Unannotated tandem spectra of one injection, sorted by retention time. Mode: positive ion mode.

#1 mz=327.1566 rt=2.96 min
327.154 999
325.199 845
137.060 482
163.074 304
301.132 302
133.069 297
295.110 226
151.081 218
283.119 185
138.065 161
91.054 157
197.077 151
311.130 149
109.063 133

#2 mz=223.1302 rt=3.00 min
223.128 999
147.116 102
205.113 67
97.035 59
207.021 59
159.972 55
207.104 53
207.145 51
109.085 50
141.947 49
153.091 47
165.107 47
187.124 46
191.055 46

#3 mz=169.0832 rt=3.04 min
169.082 999
123.121 180
151.112 180
141.061 112
148.003 108
125.072 101
149.027 100
109.062 96
126.019 96
151.082 96
133.098 93
107.037 65
109.100 65
142.073 65

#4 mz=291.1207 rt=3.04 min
291.120 999
107.072 31
215.130 30
227.092 29
137.096 29
93.069 28
175.071 27
257.063 27
239.159 26
255.152 26
165.059 25
191.084 24
191.107 23
231.097 23

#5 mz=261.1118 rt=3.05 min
189.114 999
219.093 691
227.103 691
227.130 658
221.114 617
95.089 569
174.052 561
169.051 520
225.081 520
177.090 512
97.104 471
155.093 471
215.136 471
225.142 471

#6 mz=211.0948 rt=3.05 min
149.055 999
105.032 200
195.151 185
150.051 167
193.162 161
160.061 158
123.116 152
183.144 152
95.052 140
177.055 140
193.091 140
151.121 122
177.158 116
101.056 107

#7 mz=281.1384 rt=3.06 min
223.130 999
93.072 932
117.058 909
99.039 865
165.091 831
262.093 786
265.134 764
191.017 752
179.063 741
192.071 741
105.031 719
245.141 707
222.119 696
247.134 685

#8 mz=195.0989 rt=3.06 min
195.096 999
99.046 117
154.009 109
131.082 108
177.127 94
190.993 89
93.071 86
149.047 86
137.099 81
142.928 81
167.042 81
131.970 80
179.100 72
123.083 64

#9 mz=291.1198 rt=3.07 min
291.122 999
263.072 70
157.088 57
125.090 48
211.113 45
207.102 44
149.078 41
231.046 38
179.112 37
137.100 36
201.035 34
173.133 31
109.104 30
139.031 30

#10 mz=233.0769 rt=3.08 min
233.079 999
215.132 41
173.070 32
191.143 32
171.029 30
217.122 30
209.051 29
221.041 28
223.086 27
173.006 27
113.060 26
192.114 23
205.080 23
191.063 20

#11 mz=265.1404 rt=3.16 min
265.140 999
209.121 40
205.087 28
249.109 22
207.131 21
249.128 20
99.048 16
263.111 13
229.119 11
231.137 11
139.083 10
247.139 9
167.111 9
234.982 8

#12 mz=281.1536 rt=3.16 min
107.049 999
187.111 336
161.096 282
147.084 250
133.055 250
108.055 141
99.045 133
188.113 121
263.125 120
159.001 116
199.201 112
279.112 109
141.030 103
122.065 85

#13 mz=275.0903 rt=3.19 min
107.051 999
275.087 816
169.047 644
181.117 111
201.044 111
99.033 106
186.177 102
234.048 102
215.020 92
108.055 91
239.129 91
241.178 91
127.045 87
259.174 76

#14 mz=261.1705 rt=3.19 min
183.142 999
245.140 781
243.164 736
165.124 362
227.165 279
244.161 248
226.155 239
169.042 202
97.066 196
245.102 175
163.107 159
125.098 156
221.081 156
244.137 156

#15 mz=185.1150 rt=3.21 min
185.115 999
167.107 82
127.089 75
125.091 67
125.065 60
123.110 55
167.083 46
111.087 43
106.066 36
163.115 35
151.062 33
139.152 30

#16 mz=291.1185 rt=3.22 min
113.020 999
247.131 739
249.132 739
199.115 679
177.089 649
159.070 629
253.109 619
141.048 609
163.037 609
181.060 609
235.173 609
272.190 589
138.098 549
199.145 539

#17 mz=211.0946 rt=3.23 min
149.057 999
105.031 354
99.043 343
193.162 269
99.010 263
133.094 222
193.123 209
178.060 192
136.120 181
150.056 167
129.054 154
123.084 148
149.030 145
209.065 143

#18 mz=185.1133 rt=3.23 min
185.115 999
99.081 151
105.072 94
167.097 83
142.129 78
99.940 77
169.078 77
181.125 77
166.093 76
107.085 69
125.098 69
121.047 67
163.083 65
167.062 61

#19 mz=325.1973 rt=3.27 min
325.197 999
181.050 195
323.144 106
323.172 92
231.072 92
182.054 88
182.030 66
323.193 64
99.046 63
109.064 58
309.175 55
177.103 53
183.099 53
251.091 53

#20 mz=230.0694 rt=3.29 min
215.025 999
230.067 903
105.034 745
197.007 413
150.058 332
106.039 318
149.056 268
179.001 184
160.986 171
181.025 160
198.017 148
225.064 146
165.128 142
163.024 130

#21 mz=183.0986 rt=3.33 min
183.098 999
165.093 148
112.087 112
161.107 87
97.063 80
130.965 77
159.967 75
170.056 68
167.112 67
113.064 40
141.953 35

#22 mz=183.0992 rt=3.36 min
183.099 999
165.094 533
159.963 254
165.122 219
146.115 209
178.997 203
161.103 187
95.086 184
109.079 184
108.959 178
126.091 162
97.052 159
137.109 146
97.950 143

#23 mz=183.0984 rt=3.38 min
183.098 999
123.082 148
119.087 130
137.096 85
159.976 78
95.084 72
161.100 72
147.086 67
93.053 66
142.969 63
126.059 62
155.092 54
131.975 51
159.968 51

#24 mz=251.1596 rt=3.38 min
251.158 999
166.027 745
247.081 719
138.064 701
111.028 684
233.107 657
197.101 622
149.097 578
133.052 552
163.080 543
191.100 508
205.075 482
197.132 464
105.073 447

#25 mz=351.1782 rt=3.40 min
235.094 999
349.193 419
349.162 344
293.162 199
277.107 133
333.192 121
293.131 103
333.139 59
239.096 58
236.053 55
113.096 52
249.146 51
349.090 51
236.102 48

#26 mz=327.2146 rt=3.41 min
125.095 999
311.177 664
325.193 562
169.076 549
291.186 482
325.160 446
163.094 424
101.024 406
325.123 375
205.041 366
231.126 357
307.195 352
245.152 343
99.043 334

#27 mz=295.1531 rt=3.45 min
295.150 999
293.168 104
99.070 94
279.136 91
276.190 90
167.142 85
123.079 84
219.137 81
183.104 78
255.070 78
282.999 78
255.238 73
130.052 70
93.078 69

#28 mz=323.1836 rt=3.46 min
323.181 999
321.165 201
249.075 85
321.125 72
321.218 68
246.137 66
179.059 65
307.147 65
201.097 61
187.146 60
135.073 59
213.134 59
189.096 58
207.096 56

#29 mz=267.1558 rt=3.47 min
267.153 999
249.156 56
137.140 52
149.094 43
166.097 38
191.106 35
173.115 34
183.111 34
239.149 32
209.145 32
250.178 32
121.109 30
191.181 29
173.093 29

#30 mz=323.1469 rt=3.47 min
323.143 999
321.165 445
209.127 96
305.146 92
307.191 92
143.105 73
223.136 73
150.096 71
272.125 66
186.116 64
176.937 62
306.095 60
175.080 58
101.012 55

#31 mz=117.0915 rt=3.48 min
117.090 999
89.060 185

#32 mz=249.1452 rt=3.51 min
249.143 999
231.126 67
121.099 47
107.081 42
213.110 41
113.062 39
219.134 38
93.077 38
143.101 38
242.075 37
165.089 36
106.880 35
189.033 35
207.126 33

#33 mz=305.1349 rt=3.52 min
305.138 999
303.124 83
287.189 71
171.949 69
167.108 68
135.123 60
250.146 60
183.091 52
267.216 52
205.110 51
231.179 46
99.086 44
125.094 42
269.212 42

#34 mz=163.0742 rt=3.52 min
163.072 999
105.038 196
122.094 168
104.982 149
107.061 137

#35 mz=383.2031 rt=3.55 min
383.203 999
381.191 883
381.136 242
323.181 148
209.118 142
123.040 135
297.115 134
261.116 132
348.187 115
208.987 109
279.127 107
207.076 103
267.117 102
229.074 100

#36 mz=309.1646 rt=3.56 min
309.165 999
307.178 120
165.092 105
125.064 70
199.149 69
153.095 63
157.129 59
85.051 56
208.132 56
245.187 53
201.115 52
107.051 51
211.167 51
119.093 48

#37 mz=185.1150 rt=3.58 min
163.116 999
85.023 619
167.105 589
181.132 574
107.032 403
167.066 388
167.085 373
125.051 328
170.060 321
115.131 306

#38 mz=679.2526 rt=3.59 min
365.130 999
337.103 490
366.146 155
338.112 145
366.117 122
367.143 107
367.203 93
335.181 80
338.083 76
349.160 63
337.196 60
336.946 57
349.206 55
352.218 52

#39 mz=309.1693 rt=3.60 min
291.192 999
173.131 599
307.184 584
307.153 455
307.129 444
307.103 440
291.131 437
165.093 343
249.153 343
293.215 339
275.200 325
183.105 303
127.068 292
252.162 285

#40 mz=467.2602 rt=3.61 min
465.234 999
465.196 832
165.093 361
267.112 272
305.095 224
333.162 224
183.036 221
369.187 197
309.161 188
93.069 180
372.127 180
409.215 180
189.106 170
241.067 167

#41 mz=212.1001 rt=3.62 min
149.058 999
105.033 330
151.111 138
121.098 127
160.118 113
175.074 107
91.052 90
161.985 88
195.139 85
193.120 82
152.042 80
133.096 79
125.099 77
173.122 73

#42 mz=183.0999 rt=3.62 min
183.098 999
137.088 155
117.050 106
159.968 98
97.025 96
114.086 78
97.106 76
177.990 71
95.086 69

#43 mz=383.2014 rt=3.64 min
383.203 999
381.229 704
381.188 570
123.044 545
381.169 526
183.141 427
95.049 239
349.200 234
359.160 195
154.081 184
287.059 182
327.071 179
335.126 179
221.142 173

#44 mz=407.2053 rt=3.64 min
407.202 999
251.122 444
405.181 242
225.083 176
405.214 151
389.197 142
233.123 140
192.044 139
240.092 125
405.140 103
235.137 95
391.219 93
207.100 89
243.150 89

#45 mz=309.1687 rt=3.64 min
307.153 999
183.097 650
293.170 636
291.195 509
151.070 485
273.188 410
139.074 377
125.099 372
135.119 372
307.261 353
99.044 349
165.131 349
236.075 339
101.056 335

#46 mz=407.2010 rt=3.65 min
407.199 999
251.128 200
405.168 154
405.193 122
389.179 115
293.137 113
251.091 97
391.191 81
309.148 71
389.208 68
405.228 68
388.247 61
371.225 56
291.117 55

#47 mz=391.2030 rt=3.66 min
391.206 999
389.189 124
233.054 88
251.094 86
389.255 85
173.069 84
389.217 84
227.116 81
251.137 78
236.123 68
373.176 63
365.203 60
170.091 55
199.063 54

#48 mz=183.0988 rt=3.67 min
183.100 999
165.074 100
142.970 85
141.971 82
137.096 78
159.970 59
147.116 58
93.077 57
143.004 51
171.013 46
98.963 43
165.131 39
167.085 35

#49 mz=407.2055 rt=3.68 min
407.206 999
251.123 128
405.193 103
265.148 102
339.224 92
249.108 79
405.228 77
293.129 69
252.123 61
265.121 55
251.090 54
391.231 47
389.167 42
195.116 35

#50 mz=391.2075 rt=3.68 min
391.209 999
389.172 237
389.251 206
389.201 183
227.123 132
233.074 131
245.137 114
181.081 98
251.131 86
249.076 83
359.196 82
233.124 78
204.080 77
225.110 75

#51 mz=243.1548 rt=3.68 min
209.152 999
191.141 662
99.046 533
227.120 385
109.066 351
139.108 249
163.138 240
173.122 212
107.079 203
183.100 203
134.106 196
135.079 139
173.092 134
192.146 134

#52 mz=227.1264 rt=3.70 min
227.125 999
209.154 641
211.097 244
149.064 182
125.097 158
189.034 151
127.079 149
85.070 147
164.092 141
209.110 137
197.038 133
163.118 125
99.082 119
102.062 119

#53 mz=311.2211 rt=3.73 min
293.205 999
211.170 749
293.176 590
189.133 577
309.167 561
275.198 530
309.196 408
293.133 358
291.155 343
295.195 324
169.134 242
209.124 237
257.198 227
277.160 224

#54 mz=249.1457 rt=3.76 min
249.145 999
215.020 194
99.051 144
93.071 124
167.004 118
210.859 111
178.996 109
233.092 107
113.064 102
174.970 100
233.116 100
91.050 80
231.090 78
109.060 76

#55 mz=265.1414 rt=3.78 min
265.140 999
105.064 41
234.041 41
193.099 34
97.027 30
191.074 30
137.113 29
249.155 27
175.070 26
161.131 26
131.086 23
249.096 23
101.059 19
263.107 18

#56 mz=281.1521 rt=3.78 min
211.076 999
195.097 647
155.107 525
197.067 525
95.062 491
183.106 485
245.152 468
193.123 456
99.047 433
247.124 433
279.156 421
84.039 404
159.072 381
163.144 375

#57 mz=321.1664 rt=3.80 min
321.166 999
319.155 135
261.111 122
203.062 118
319.181 95
285.178 76
245.079 71
319.105 71
132.048 58
121.105 57
275.080 57
303.160 57
267.186 52
185.082 51

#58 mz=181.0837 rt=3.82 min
181.083 999
135.081 224
163.080 203
159.944 197
166.170 195
97.058 174
105.035 171
95.086 165
113.964 163
135.103 145
147.030 145
159.974 119
153.116 116
125.059 113

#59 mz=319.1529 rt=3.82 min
319.155 999
203.070 336
245.082 145
145.062 105
261.105 96
317.149 84
157.092 78
183.115 78
229.139 78
317.102 78
279.094 73
204.064 72
149.053 69
201.090 69

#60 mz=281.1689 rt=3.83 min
265.255 999
93.069 909
99.042 826
245.134 744
167.068 551
247.233 517
264.170 469
137.089 462
97.087 455
153.072 448
157.103 441
139.108 427
221.149 427
105.036 420

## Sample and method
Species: Homo sapiens
Mass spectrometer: maXis
Sample: clinical group: deceased; method: reverse phase C18, positive ESI, maXis II; material: skin swab; treatment: decomposition of donor body outdoors; extract: 80% methanol
Title: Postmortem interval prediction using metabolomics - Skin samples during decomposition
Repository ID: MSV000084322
